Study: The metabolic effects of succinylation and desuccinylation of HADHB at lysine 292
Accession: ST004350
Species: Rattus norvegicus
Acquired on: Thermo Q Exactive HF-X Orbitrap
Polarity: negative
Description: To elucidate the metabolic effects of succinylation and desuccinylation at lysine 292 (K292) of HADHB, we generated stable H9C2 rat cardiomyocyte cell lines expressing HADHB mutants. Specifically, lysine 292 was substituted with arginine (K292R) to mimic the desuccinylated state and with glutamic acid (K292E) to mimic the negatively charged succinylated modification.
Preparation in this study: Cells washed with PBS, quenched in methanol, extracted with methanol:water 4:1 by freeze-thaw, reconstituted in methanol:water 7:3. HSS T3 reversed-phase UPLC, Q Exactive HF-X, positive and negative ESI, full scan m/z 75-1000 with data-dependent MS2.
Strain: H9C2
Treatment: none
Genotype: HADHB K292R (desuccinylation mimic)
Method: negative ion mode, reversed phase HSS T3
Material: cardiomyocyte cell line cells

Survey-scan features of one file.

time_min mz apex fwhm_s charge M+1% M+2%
8.43 167.0367 1.5e6 5 - - -
8.43 646.1269 1.4e6 4 - - -
8.43 530.3519 8.2e5 20 1 30 -
8.43 225.0616 8.0e5 5 - - -
8.43 92.0206 5.3e5 4 - - -
8.43 762.5148 5.2e5 9 1 59 -
8.43 649.1261 5.1e5 3 - - -
8.44 321.2797 8.6e5 5 - - -
8.44 396.3125 8.1e5 8 - - -
8.46 373.0435 2.7e6 17 1 29 -
8.46 350.3042 8.5e5 5 - - -
8.48 157.0511 5.5e6 4 1 8 -
8.48 118.0402 4.6e6 4 - - -
8.48 120.0558 4.6e6 7 - - -
8.48 132.0554 4.1e6 7 - - -
8.48 186.0771 4.1e6 5 - - -
8.48 171.0666 3.8e6 7 1 10 -
8.48 147.0666 3.5e6 7 - - -
8.48 121.0507 2.7e6 7 - - -
8.48 91.0292 2.6e6 5 - - -
8.48 159.0669 2.6e6 7 - - -
8.48 213.0886 2.5e6 5 - - -
8.48 198.0781 2.3e6 5 - - -
8.48 225.0884 2.2e6 5 - - -
8.48 144.0559 1.4e6 4 - - -
8.48 106.0485 1.3e6 10 - - -
8.48 210.0774 1.3e6 5 - - -
8.48 155.0350 1.3e6 5 - - -
8.48 105.0447 1.3e6 5 - - -
8.48 196.0618 1.2e6 5 - - -
8.48 146.0542 1.1e6 5 - - -
8.48 89.0135 1.1e6 4 - - -
8.48 188.0935 1.1e6 12 - - -
8.48 252.0998 1.1e6 11 - - -
8.48 212.0939 1.1e6 4 - - -
8.48 161.0825 1.1e6 5 - - -
8.48 200.0940 1.0e6 5 - - -
8.48 183.0663 9.8e5 7 - - -
8.48 185.0824 9.5e5 6 - - -
8.48 106.0334 9.4e5 5 - - -
8.48 227.1049 9.1e5 5 - - -
8.48 239.1044 9.0e5 4 - - -
8.48 136.0504 8.8e5 5 - - -
8.48 182.0461 8.8e5 5 - - -
8.48 142.0402 8.4e5 4 - - -
8.48 223.0735 6.9e5 15 - - -
8.48 146.0351 5.4e5 8 - - -
8.48 278.1152 5.3e5 7 - - -
8.48 224.0932 5.2e5 7 - - -
8.49 351.2894 2.0e6 5 1 22 -
8.49 307.2996 8.4e5 6 - - -
8.49 717.4888 8.1e5 5 - - -
8.51 627.5583 2.0e6 4 1 39 -
8.51 341.2698 1.3e6 7 - - -
8.51 495.3507 6.8e5 4 1 40 -
8.51 396.3468 5.7e5 5 - - -
8.51 719.4886 5.1e5 17 - - -
8.52 489.2774 5.2e6 25 - - -
8.53 393.3105 8.5e5 6 - - -
8.53 382.2968 7.4e5 6 - - -
8.53 334.2831 6.8e5 6 - - -
8.53 421.3685 6.1e5 7 1 45 -
8.54 766.5333 1.1e6 5 - - -
8.54 790.5468 7.1e5 11 - - -
8.54 99.0078 5.4e5 16 - - -
8.56 297.2804 4.1e6 4 1 27 -
8.56 490.2812 1.6e6 26 - - -
8.56 384.2582 1.3e6 10 1 23 -
8.56 481.2664 1.1e6 4 - - -
8.56 375.0392 5.6e5 14 - - -
8.57 87.0078 2.2e6 17 - - -
8.57 182.9880 2.1e6 19 - - -
8.57 311.2948 1.5e6 7 1 23 -
8.57 141.0158 1.2e6 17 - - -
8.57 325.3110 8.4e5 6 1 29 -
8.57 482.2657 6.2e5 4 - - -
8.57 233.1542 5.9e5 8 - - -
8.57 137.0233 5.7e5 16 - - -
8.57 234.9756 5.6e5 8 - - -
8.58 130.0400 6.5e6 4 - - -
8.58 157.0511 4.8e6 5 - - -
8.58 118.0397 4.0e6 5 - - -
8.58 90.0085 3.9e6 5 - - -
8.58 120.0558 3.6e6 4 - - -
8.58 172.0619 3.2e6 11 - - -
8.58 116.0241 2.4e6 3 - - -
8.58 91.0292 2.2e6 5 - - -
8.58 213.0887 1.9e6 11 - - -
8.58 107.0242 1.6e6 7 - - -
8.58 108.0193 1.3e6 11 - - -
8.58 155.0348 1.1e6 5 - - -
8.58 147.0837 9.5e5 4 - - -
8.58 171.1384 9.2e5 10 - - -
8.58 173.0461 7.1e5 11 - - -
8.58 96.0080 5.3e5 5 - - -
8.58 250.1440 5.0e5 15 - - -
8.59 133.0507 4.7e6 6 - - -
8.59 132.0555 3.2e6 6 - - -
8.59 92.0242 2.9e6 6 - - -
8.59 147.0666 2.8e6 4 - - -
